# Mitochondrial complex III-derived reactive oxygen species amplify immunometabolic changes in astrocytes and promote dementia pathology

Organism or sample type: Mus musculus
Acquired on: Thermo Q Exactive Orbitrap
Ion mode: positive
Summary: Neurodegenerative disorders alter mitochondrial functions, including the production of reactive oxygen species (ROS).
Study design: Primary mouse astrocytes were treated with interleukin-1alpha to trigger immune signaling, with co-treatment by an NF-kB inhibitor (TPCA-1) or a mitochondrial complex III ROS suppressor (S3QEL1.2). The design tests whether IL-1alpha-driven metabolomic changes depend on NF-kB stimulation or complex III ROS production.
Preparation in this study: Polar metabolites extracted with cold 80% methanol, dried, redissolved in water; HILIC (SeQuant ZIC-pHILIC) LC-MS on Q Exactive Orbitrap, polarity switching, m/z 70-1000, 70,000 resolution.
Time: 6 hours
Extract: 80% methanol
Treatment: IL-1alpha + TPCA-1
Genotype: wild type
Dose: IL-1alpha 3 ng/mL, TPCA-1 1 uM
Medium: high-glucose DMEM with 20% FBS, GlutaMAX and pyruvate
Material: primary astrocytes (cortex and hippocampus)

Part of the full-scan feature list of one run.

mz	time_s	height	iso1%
427.094	780	1.3e5	18
292.102	781	1.5e5	-
88.039	781	1.1e5	-
332.094	781	3.5e4	-
419.176	782	1.1e5	-
529.987	783	9.8e4	-
220.009	783	4.7e4	-
198.027	785	3.4e5	-
296.097	785	1.3e5	15
747.906	786	2.5e5	25
408.106	786	7.6e4	-
943.859	786	5.4e4	-
155.118	786	4.5e4	-
119.083	786	3.4e4	-
80.657	786	3.4e4	-
823.901	787	2.0e5	28
605.979	787	1.3e5	-
710.076	787	7.5e4	-
296.001	787	7.0e4	-
921.877	787	7.0e4	-
258.045	787	5.2e4	-
828.254	787	4.3e4	-
272.052	787	4.0e4	-
194.138	787	3.8e4	-
353.118	788	1.8e5	17
845.871	788	6.8e4	-
255.097	788	5.2e4	-
259.113	788	4.9e4	-
170.092	788	4.8e4	-
351.068	790	6.7e4	-
239.051	790	5.8e4	-
567.968	790	3.6e4	-
194.084	791	4.0e5	13
301.152	791	1.9e5	-
663.992	791	6.7e4	39
710.219	791	6.0e4	-
507.952	791	3.9e4	-
212.084	791	3.8e4	-
240.142	791	3.7e4	-
607.018	791	3.6e4	-
